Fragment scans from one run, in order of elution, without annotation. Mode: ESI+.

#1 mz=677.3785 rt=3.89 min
(677.3787, 100)
(674.3694, 31)
(674.8721, 21)
(675.3729, 9)
(675.8760, 4)
(133.0889, 3)
(365.1436, 3)
(89.0612, 2)
(437.2452, 2)
(481.2706, 2)
(393.2189, 2)
(525.2986, 1)
(337.1121, 1)
(349.1899, 1)
(305.1632, 1)

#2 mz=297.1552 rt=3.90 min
(211.0804, 100)
(295.1586, 72)
(215.0272, 53)
(293.1621, 51)
(197.0168, 41)
(179.0062, 23)
(225.0965, 20)
(107.0509, 20)
(255.0521, 16)
(105.0353, 15)
(212.0837, 14)
(199.0783, 13)
(241.0891, 12)
(209.0728, 11)
(237.0950, 11)
(179.0881, 10)
(160.9946, 9)
(195.0833, 9)
(207.0369, 9)
(225.0469, 8)
(95.0866, 8)
(277.2017, 7)

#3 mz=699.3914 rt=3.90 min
(699.3922, 100)
(696.3831, 33)
(696.8853, 24)
(697.3862, 13)
(133.0885, 5)
(697.8884, 4)
(437.2427, 3)
(89.0608, 2)
(349.1928, 2)
(481.2709, 2)
(305.1625, 2)
(177.1149, 2)
(525.2983, 2)
(393.2174, 2)
(261.1362, 1)

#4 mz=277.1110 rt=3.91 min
(277.1108, 100)
(234.9563, 82)
(252.9682, 31)
(146.1004, 23)
(191.0645, 20)
(225.0480, 18)
(160.1156, 16)
(209.0753, 15)
(236.9542, 14)
(207.0396, 12)
(216.9465, 11)
(235.9581, 10)
(107.0518, 9)
(105.0368, 9)
(161.1196, 8)
(260.2052, 8)
(175.0325, 7)
(162.0931, 7)
(198.9309, 7)
(116.9885, 7)
(132.0836, 7)
(260.1559, 6)

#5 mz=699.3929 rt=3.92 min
(699.3928, 100)
(696.3839, 33)
(696.8860, 21)
(697.3859, 11)
(133.0893, 4)
(697.8892, 3)
(437.2459, 3)
(89.0613, 3)
(393.2173, 2)
(481.2707, 2)
(349.1899, 2)
(305.1636, 2)
(261.1361, 2)
(525.2991, 2)
(177.1156, 2)

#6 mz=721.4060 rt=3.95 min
(721.4066, 100)
(718.3978, 29)
(718.8990, 21)
(719.4002, 11)
(133.0890, 5)
(719.9031, 4)
(89.0614, 4)
(437.2465, 3)
(481.2718, 3)
(393.2168, 3)
(349.1909, 2)
(525.2997, 2)
(305.1641, 2)
(177.1158, 2)
(261.1371, 2)
(569.3275, 2)

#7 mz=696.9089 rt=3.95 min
(133.0880, 100)
(89.0615, 85)
(481.2700, 52)
(177.1152, 48)
(437.2441, 39)
(393.2186, 36)
(349.1902, 27)
(569.3207, 24)
(337.1131, 24)
(525.2960, 21)
(87.0465, 21)
(305.1629, 19)
(287.1572, 18)
(277.1034, 16)
(261.1373, 16)
(695.3997, 15)
(331.1801, 15)
(175.1008, 14)
(351.1850, 14)
(199.1015, 13)
(155.0758, 12)
(131.0735, 12)

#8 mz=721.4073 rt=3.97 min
(721.4077, 100)
(718.3985, 28)
(718.9007, 22)
(719.3997, 12)
(133.0882, 6)
(481.2729, 4)
(89.0613, 4)
(719.9049, 4)
(525.3000, 3)
(437.2479, 3)
(393.2215, 3)
(177.1155, 3)
(349.1912, 2)
(569.3248, 2)
(261.1350, 2)
(305.1634, 1)
(217.1120, 1)
(287.1548, 1)
(87.0450, 1)

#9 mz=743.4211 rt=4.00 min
(743.4203, 100)
(740.4116, 24)
(740.9137, 20)
(741.4158, 11)
(133.0889, 6)
(741.9160, 4)
(481.2695, 4)
(89.0615, 3)
(437.2440, 3)
(349.1908, 3)
(525.2996, 3)
(177.1171, 2)
(305.1641, 2)
(569.3265, 2)
(393.2161, 2)
(261.1365, 2)
(613.3542, 1)
(217.1100, 1)
(482.2741, 1)

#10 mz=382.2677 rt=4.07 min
(382.2678, 100)
(290.2159, 60)
(380.2205, 17)
(380.2889, 15)
(380.2607, 14)
(308.2322, 13)
(379.2126, 12)
(380.1873, 8)
(357.1448, 8)
(336.2714, 8)
(107.0506, 8)
(267.0950, 7)
(362.2361, 7)
(180.1080, 7)
(261.1263, 7)
(157.1059, 7)
(245.0795, 6)
(321.1458, 6)
(195.1567, 6)
(291.2244, 6)
(167.0794, 6)
(192.0675, 6)

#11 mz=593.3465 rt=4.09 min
(344.1802, 100)
(343.1732, 70)
(593.3455, 46)
(470.2746, 42)
(345.1853, 35)
(468.2598, 23)
(469.2660, 21)
(471.2774, 10)
(591.3305, 9)
(346.1897, 5)

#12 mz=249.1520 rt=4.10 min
(107.0511, 100)
(231.0764, 25)
(98.9766, 22)
(128.9884, 17)
(249.1528, 17)
(110.9779, 16)
(237.0335, 15)
(169.0210, 12)
(85.0303, 11)
(233.0903, 10)
(187.0330, 10)
(97.0296, 9)
(201.0477, 9)
(116.9885, 9)
(245.0888, 8)
(170.0725, 8)
(170.9990, 8)
(219.0223, 8)
(146.9993, 8)
(188.0834, 7)
(161.0173, 7)
(133.0675, 7)

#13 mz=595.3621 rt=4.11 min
(470.2759, 100)
(595.3625, 76)
(345.1888, 59)
(471.2792, 32)
(344.1807, 28)
(343.1735, 13)
(346.1918, 12)
(593.3472, 12)
(468.2603, 6)
(469.2669, 5)
(472.2821, 4)

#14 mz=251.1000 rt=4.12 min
(107.0520, 100)
(249.0851, 54)
(249.1529, 35)
(193.1727, 24)
(251.1015, 22)
(231.0752, 21)
(110.9801, 17)
(237.0337, 15)
(197.0172, 15)
(98.9793, 14)
(215.0305, 13)
(146.9988, 12)
(201.0124, 12)
(219.0250, 12)
(234.9551, 12)
(147.0841, 11)
(128.9885, 11)
(170.0727, 11)
(165.0269, 11)
(105.0469, 11)
(124.9945, 11)
(151.0068, 10)

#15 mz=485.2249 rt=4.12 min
(485.2249, 100)
(483.2656, 43)
(233.1708, 26)
(401.1501, 21)
(482.2543, 19)
(482.3669, 19)
(272.1912, 18)
(326.1640, 17)
(483.3701, 16)
(482.2843, 16)
(233.0827, 14)
(301.1104, 13)
(229.1542, 12)
(120.0845, 12)
(345.1906, 12)
(217.1091, 12)
(470.2734, 12)
(261.1687, 12)
(126.0945, 11)
(249.1169, 11)
(116.0735, 10)
(180.1054, 10)

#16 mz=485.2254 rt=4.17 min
(485.2254, 100)
(107.0515, 16)
(177.0110, 6)
(159.0007, 5)
(260.1058, 5)
(483.2603, 4)
(168.1064, 3)
(483.3017, 3)
(357.1477, 3)
(251.1007, 3)
(482.2727, 2)
(189.1313, 2)
(233.1697, 2)
(108.0547, 2)
(339.1365, 2)
(293.1907, 2)
(355.1307, 2)
(180.1081, 2)
(165.0599, 2)
(455.1890, 2)
(120.0819, 2)
(86.0991, 1)

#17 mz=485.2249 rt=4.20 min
(485.2248, 100)
(483.2640, 14)
(483.3157, 12)
(107.0512, 10)
(247.0932, 9)
(482.2823, 8)
(168.1041, 8)
(455.1912, 5)
(177.0098, 4)
(293.1935, 4)
(289.1052, 4)
(251.0970, 3)
(165.0607, 3)
(89.0630, 3)
(149.0634, 3)
(267.1265, 3)
(275.1243, 3)
(265.1033, 3)
(263.1398, 3)
(483.1785, 3)
(189.1337, 3)
(95.0868, 3)

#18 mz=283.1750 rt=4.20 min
(107.0511, 100)
(247.0918, 15)
(281.1774, 15)
(263.2179, 13)
(217.1094, 13)
(281.2280, 11)
(133.0670, 8)
(105.0389, 8)
(229.0820, 8)
(221.1113, 8)
(147.0860, 7)
(95.0511, 6)
(108.0545, 6)
(121.0676, 6)
(98.9774, 6)
(119.0910, 6)
(215.0309, 5)
(181.1753, 5)
(205.0694, 4)
(209.0739, 4)
(191.0595, 4)

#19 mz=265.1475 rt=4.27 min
(249.1531, 100)
(265.1482, 76)
(144.9956, 31)
(213.0910, 30)
(249.1993, 29)
(215.0275, 29)
(163.0083, 28)
(144.0826, 27)
(95.0527, 27)
(197.0208, 26)
(192.0456, 24)
(207.1888, 22)
(95.0888, 22)
(203.0627, 21)
(179.0081, 21)
(181.0171, 20)
(147.1218, 19)
(217.0803, 18)
(143.0080, 18)
(68.0520, 18)
(152.0348, 18)
(247.0920, 18)

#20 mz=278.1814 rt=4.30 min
(234.9577, 100)
(278.1833, 52)
(86.0986, 50)
(168.1422, 48)
(149.0631, 32)
(112.0788, 31)
(252.9684, 30)
(123.0469, 29)
(131.0520, 23)
(181.1733, 13)
(260.1697, 12)
(105.0356, 12)
(147.0837, 11)
(235.9571, 9)
(131.0869, 9)
(178.1631, 8)
(197.0633, 8)
(133.0671, 8)
(103.0580, 8)
(236.9575, 8)
(263.2181, 7)
(107.0530, 7)

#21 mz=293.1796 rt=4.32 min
(277.2342, 100)
(293.1805, 28)
(125.0632, 13)
(197.0161, 11)
(278.2393, 10)
(249.2405, 10)
(209.1222, 8)
(274.2234, 8)
(215.0288, 7)
(291.2198, 7)
(291.1657, 7)
(163.1148, 7)
(179.0067, 7)
(221.0751, 6)
(166.1487, 6)
(107.0877, 6)
(97.0668, 5)
(211.0796, 5)
(149.1017, 5)
(123.0837, 5)
(121.1039, 5)
(127.1141, 5)

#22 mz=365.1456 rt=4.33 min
(180.1068, 100)
(363.2235, 23)
(365.1467, 17)
(178.1281, 13)
(181.1085, 11)
(363.1904, 9)
(238.1508, 8)
(220.1366, 8)
(126.0943, 7)
(138.0941, 6)

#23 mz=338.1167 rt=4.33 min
(336.1951, 100)
(335.1902, 37)
(338.1149, 10)
(290.2205, 7)
(167.0735, 5)
(336.2602, 5)

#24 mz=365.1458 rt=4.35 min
(180.1066, 100)
(363.2239, 24)
(365.1458, 24)
(363.1930, 10)
(181.1095, 9)
(178.1262, 8)
(220.1390, 8)
(138.0949, 7)
(238.1491, 5)
(307.1924, 4)

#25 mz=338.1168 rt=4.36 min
(336.1945, 100)
(335.1918, 47)
(291.1194, 26)
(273.1081, 22)
(338.1159, 17)
(167.0740, 14)
(336.2613, 11)
(336.3144, 7)
(255.0986, 7)
(217.0798, 7)
(321.2645, 4)
(294.9269, 4)
(165.1434, 4)

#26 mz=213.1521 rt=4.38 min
(105.0363, 100)
(149.0633, 33)
(95.0517, 19)
(119.0880, 14)
(107.0886, 11)
(84.9616, 10)
(189.0485, 10)
(135.1220, 9)
(106.0388, 9)
(93.0718, 9)
(133.1040, 8)
(77.0398, 8)
(105.0728, 8)
(175.0302, 6)
(150.0673, 6)
(203.0646, 6)
(157.0208, 6)
(201.0488, 6)
(153.0273, 6)
(169.0601, 6)
(199.0696, 6)
(149.0200, 6)

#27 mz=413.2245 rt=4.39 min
(413.2261, 100)
(410.2988, 39)
(411.3000, 21)
(411.2404, 20)
(411.2152, 16)
(292.2356, 7)
(273.1082, 7)
(291.1198, 6)
(133.1037, 6)
(351.1515, 5)
(312.2079, 5)
(392.2928, 5)
(131.0880, 5)
(263.0895, 5)
(393.2902, 5)
(167.0770, 5)
(181.0534, 4)
(125.0989, 4)
(153.0954, 4)
(231.1312, 4)
(269.1127, 4)
(293.2391, 4)

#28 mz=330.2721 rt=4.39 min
(144.1420, 100)
(149.0631, 61)
(184.1377, 20)
(105.0359, 19)
(109.1038, 12)
(209.1219, 8)
(145.1454, 7)
(166.1296, 7)
(191.1103, 6)
(259.0951, 6)
(93.0728, 5)
(95.0874, 5)
(273.1102, 5)
(263.0876, 5)
(121.1026, 4)
(81.0725, 4)
(328.2023, 4)

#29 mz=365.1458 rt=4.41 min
(363.2204, 100)
(365.1439, 100)
(363.1915, 50)
(197.0172, 39)
(215.0295, 32)
(349.2072, 16)
(105.0373, 15)
(363.2748, 14)
(179.0069, 11)
(119.0887, 11)
(95.0886, 11)
(349.2502, 10)
(245.0805, 10)
(160.9952, 9)
(323.0900, 9)
(105.0700, 8)
(147.0848, 8)
(117.0745, 8)
(247.0878, 8)
(295.0942, 8)
(283.0944, 8)
(145.1055, 8)

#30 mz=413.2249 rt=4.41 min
(413.2246, 100)
(410.3019, 50)
(411.3020, 34)
(411.2072, 28)
(411.2512, 19)
(292.2346, 10)
(410.2420, 8)
(393.2828, 6)
(149.1038, 5)
(392.3357, 5)
(135.0823, 5)
(247.0951, 5)
(137.0645, 5)
(369.2038, 5)
(310.2451, 5)
(259.1263, 4)
(207.1059, 4)
(150.0981, 4)
(229.0838, 4)
(261.1193, 4)
(177.0924, 4)
(231.1126, 4)

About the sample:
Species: Homo sapiens
Mass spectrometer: impact
Preparation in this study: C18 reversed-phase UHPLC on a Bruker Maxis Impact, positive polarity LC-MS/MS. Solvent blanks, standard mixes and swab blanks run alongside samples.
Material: Urine
Method: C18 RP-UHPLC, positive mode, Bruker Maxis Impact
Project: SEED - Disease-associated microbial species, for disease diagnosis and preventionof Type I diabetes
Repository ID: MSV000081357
